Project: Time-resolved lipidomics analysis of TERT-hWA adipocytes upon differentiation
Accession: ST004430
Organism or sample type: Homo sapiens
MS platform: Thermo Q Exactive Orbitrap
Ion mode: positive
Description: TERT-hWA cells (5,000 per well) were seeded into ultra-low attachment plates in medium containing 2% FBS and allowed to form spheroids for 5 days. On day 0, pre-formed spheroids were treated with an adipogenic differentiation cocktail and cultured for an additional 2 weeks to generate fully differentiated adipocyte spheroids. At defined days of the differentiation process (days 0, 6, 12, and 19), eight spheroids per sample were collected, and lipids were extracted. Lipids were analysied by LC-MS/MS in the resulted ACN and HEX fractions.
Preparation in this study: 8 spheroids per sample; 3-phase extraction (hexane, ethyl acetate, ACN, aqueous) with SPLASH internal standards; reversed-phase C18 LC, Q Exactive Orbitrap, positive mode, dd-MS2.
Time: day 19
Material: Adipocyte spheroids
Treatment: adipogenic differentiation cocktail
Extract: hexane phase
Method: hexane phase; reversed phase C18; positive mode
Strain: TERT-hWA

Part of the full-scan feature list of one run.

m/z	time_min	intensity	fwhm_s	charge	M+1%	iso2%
615.488	18.63	4.3e4	24	-	-	-
682.807	18.68	1.1e5	716	-	-	-
257.136	18.68	1.0e5	320	-	-	-
709.517	18.68	7.1e4	43	-	-	-
719.854	18.68	7.1e4	38	-	-	-
408.917	18.68	5.6e4	30	-	-	-
479.394	18.68	5.1e4	19	-	-	-
448.351	18.68	5.0e4	35	-	-	-
385.292	18.68	4.9e4	13	-	-	-
356.389	18.68	4.6e4	19	-	-	-
391.108	18.68	4.5e4	22	-	-	-
573.850	18.72	7.9e4	46	-	-	-
548.829	18.77	9.8e4	51	-	-	-
252.997	18.77	7.3e4	363	-	-	-
446.888	18.77	6.9e4	43	-	-	-
684.804	18.77	6.8e4	43	-	-	-
352.248	18.77	6.6e4	46	-	-	-
465.377	18.77	5.8e4	32	-	-	-
276.879	18.77	5.8e4	38	-	-	-
610.625	18.77	5.5e4	41	-	-	-
274.201	18.77	4.9e4	32	-	-	-
582.594	18.77	4.7e4	24	-	-	-
354.895	18.81	1.9e5	772	-	-	-
441.298	18.81	1.8e5	40	-	-	-
311.929	18.81	1.4e5	312	-	-	-
437.876	18.81	1.3e5	51	-	-	-
515.892	18.81	1.3e5	513	-	-	-
577.539	18.81	1.0e5	40	-	-	-
641.838	18.81	8.2e4	632	-	-	-
425.215	18.81	7.9e4	43	-	-	-
890.674	18.81	7.1e4	11	-	-	-
331.223	18.81	6.1e4	49	-	-	-
293.173	18.81	5.3e4	32	-	-	-
470.813	18.81	5.0e4	24	-	-	-
563.823	18.81	4.9e4	16	-	-	-
476.905	18.81	4.8e4	30	-	-	-
604.791	18.81	4.8e4	16	-	-	-
335.175	18.81	4.7e4	19	-	-	-
674.775	18.81	4.0e4	16	-	-	-
1072.741	18.86	2.3e5	13	1	78	-
255.059	18.86	2.0e5	38	-	-	-
379.917	18.86	1.8e5	581	-	-	-
393.298	18.86	1.8e5	32	1	25	-
559.518	18.86	1.3e5	40	1	50	-
801.638	18.86	1.1e5	11	-	-	-
469.330	18.86	8.6e4	30	-	-	-
567.322	18.86	7.2e4	32	-	-	-
372.136	18.86	6.7e4	35	-	-	-
299.147	18.86	6.5e4	35	-	-	-
284.993	18.86	6.3e4	51	-	-	-
349.060	18.86	5.8e4	27	-	-	-
338.269	18.86	5.5e4	40	-	-	-
271.115	18.86	5.2e4	32	-	-	-
468.815	18.86	5.1e4	35	-	-	-
514.876	18.86	4.8e4	13	-	-	-
927.742	18.90	3.0e5	13	1	61	-
429.241	18.90	2.9e5	35	1	29	-
422.882	18.90	2.0e5	756	-	-	-
553.460	18.90	1.8e5	30	1	33	-
351.100	18.90	1.5e5	32	-	-	-
317.115	18.90	1.4e5	43	-	-	-
587.549	18.90	1.4e5	38	-	-	-
685.436	18.90	1.3e5	40	1	43	-
863.712	18.90	1.1e5	24	1	63	-
422.327	18.90	8.4e4	38	-	-	-
348.990	18.90	8.2e4	40	-	-	-
350.987	18.90	7.6e4	32	-	-	-
481.285	18.90	7.3e4	30	-	-	-
402.825	18.90	6.2e4	32	-	-	-
427.847	18.90	6.1e4	30	-	-	-
269.136	18.90	5.8e4	38	-	-	-
536.803	18.90	5.5e4	35	-	-	-
557.446	18.90	5.0e4	38	-	-	-
538.800	18.90	4.9e4	27	-	-	-
408.230	18.90	4.6e4	11	-	-	-
309.204	18.94	1.4e5	43	-	-	-
332.206	18.94	5.8e4	223	-	-	-
385.776	18.94	5.3e4	27	-	-	-
762.821	18.94	5.1e4	19	-	-	-
308.207	18.94	4.6e4	32	-	-	-
583.880	18.99	1.6e5	245	-	-	-
750.794	18.99	9.1e4	681	-	-	-
274.882	18.99	8.8e4	511	-	-	-
332.999	18.99	5.7e4	32	-	-	-
420.969	18.99	5.3e4	32	-	-	-
495.834	18.99	5.0e4	30	-	-	-
274.171	19.03	8.5e4	420	-	-	-
340.929	19.03	7.7e4	54	-	-	-
301.162	19.03	6.7e4	183	-	-	-
351.578	19.03	6.1e4	24	-	-	-
754.693	19.08	1.2e5	40	-	-	-
560.424	19.08	9.4e4	81	-	-	-
252.181	19.08	5.5e4	38	-	-	-
470.246	19.08	5.4e4	46	-	-	-
974.813	19.08	5.4e4	13	-	-	-
319.284	19.08	5.1e4	38	-	-	-
773.276	19.08	4.8e4	40	-	-	-
846.863	19.12	2.7e5	11	-	-	-
909.668	19.12	2.3e5	11	-	-	-
478.390	19.12	1.9e5	156	-	-	-
1055.672	19.12	1.8e5	11	-	-	-
324.275	19.12	1.8e5	1056	-	-	-
962.839	19.12	1.7e5	11	1	71	-
936.689	19.12	1.6e5	11	-	-	-
859.758	19.12	1.3e5	29	-	-	-
950.799	19.12	1.2e5	11	-	-	-
884.770	19.12	1.1e5	19	1	67	55
1123.656	19.12	1.1e5	11	-	-	-
313.235	19.12	7.1e4	218	-	-	-
987.682	19.17	1.9e5	11	1	70	-
355.281	19.17	6.2e4	40	-	-	-
289.141	19.17	6.1e4	51	-	-	-
328.358	19.21	1.2e5	1314	-	-	-
251.164	19.26	6.0e4	62	-	-	-
285.298	19.26	5.9e4	81	-	-	-
925.786	19.30	2.7e5	11	-	-	-
378.249	19.30	2.7e5	876	-	-	-
1097.649	19.30	2.6e5	16	1	64	-
791.696	19.30	2.2e5	16	-	-	-
291.253	19.30	1.7e5	1050	-	-	-
399.308	19.30	9.7e4	322	-	-	-
368.264	19.30	5.1e4	27	-	-	-
951.640	19.35	2.2e5	19	-	-	-
1019.622	19.35	1.7e5	14	1	71	-
344.105	19.35	9.0e4	1271	-	-	-
276.119	19.35	5.7e4	24	-	-	-
362.759	19.39	6.2e4	32	-	-	-
400.233	19.39	6.2e4	135	-	-	-
857.638	19.44	3.0e5	14	-	-	-
858.756	19.44	2.3e5	51	-	-	-
311.257	19.44	1.2e5	65	-	-	-
385.775	19.44	1.1e5	24	-	-	-
935.650	19.48	1.8e5	16	1	66	-
290.284	19.48	1.0e5	64	-	-	-
351.578	19.48	8.7e4	51	-	-	-
257.099	19.48	5.8e4	38	-	-	-
300.290	19.53	1.5e5	1429	-	-	-
582.510	19.53	1.3e5	59	-	-	-
351.330	19.53	9.0e4	1072	-	-	-
326.254	19.53	8.3e4	1177	-	-	-
852.798	19.57	2.5e5	19	-	-	-
916.830	19.57	1.7e5	19	1	53	-
948.804	19.57	1.4e5	14	-	-	-
495.441	19.57	1.2e5	14	-	-	-
381.341	19.57	6.7e4	99	-	-	-
316.212	19.57	5.2e4	24	-	-	-
875.714	19.62	1.4e5	24	-	-	-
295.211	19.62	5.8e4	24	-	-	-
306.243	19.66	9.8e4	1133	-	-	-
271.227	19.66	8.2e4	48	-	-	-
694.831	19.66	7.7e4	38	-	-	-
283.226	19.66	7.3e4	22	-	-	-
406.280	19.66	7.0e4	40	-	-	-
328.248	19.66	5.4e4	24	-	-	-
563.371	19.66	5.3e4	24	-	-	-
702.865	19.71	1.9e5	59	-	-	-
828.808	19.71	9.8e4	40	-	-	-
881.698	19.71	9.8e4	21	-	-	-
448.350	19.71	5.2e4	16	-	-	-
624.848	19.75	2.6e5	51	-	-	-
943.716	19.75	1.6e5	14	1	85	-
378.900	19.75	8.7e4	46	-	-	-
951.819	19.75	7.7e4	46	-	-	-
320.316	19.75	6.5e4	107	-	-	-
372.136	19.75	5.4e4	32	-	-	-
410.856	19.79	2.1e5	40	-	-	-
379.917	19.79	1.8e5	48	-	-	-
760.822	19.79	1.4e5	43	-	-	-
286.907	19.79	8.2e4	48	-	-	-
340.929	19.79	8.1e4	48	-	-	-
274.881	19.79	8.0e4	35	-	-	-
422.326	19.79	7.6e4	27	-	-	-
450.358	19.79	5.6e4	24	-	-	-
420.968	19.79	5.1e4	24	-	-	-
488.956	19.79	4.8e4	35	-	-	-
823.681	19.84	1.9e5	35	1	57	-
490.869	19.84	1.4e5	48	-	-	-
573.851	19.84	8.3e4	38	-	-	-
813.640	19.84	6.8e4	21	-	-	-
274.171	19.84	6.0e4	62	-	-	-
772.274	19.84	5.7e4	30	-	-	-
293.173	19.84	5.1e4	22	-	-	-
285.298	19.84	5.0e4	16	-	-	-
797.664	19.89	2.9e5	40	1	59	-
354.894	19.89	2.0e5	51	-	-	-
692.835	19.89	1.9e5	680	-	-	-
478.844	19.89	1.7e5	38	-	-	-
393.298	19.89	1.5e5	32	-	-	-
515.892	19.89	1.3e5	46	-	-	-
309.204	19.89	1.3e5	38	-	-	-
950.815	19.89	1.3e5	32	-	-	-
369.888	19.89	1.1e5	40	-	-	-
344.866	19.89	1.1e5	40	-	-	-
558.858	19.89	1.1e5	43	-	-	-
505.863	19.89	1.1e5	38	-	-	-
358.250	19.89	9.3e4	43	-	-	-
284.267	19.89	9.1e4	808	-	-	-
750.794	19.89	8.6e4	40	-	-	-
771.649	19.89	8.6e4	32	-	-	-
315.178	19.89	7.3e4	56	-	-	-
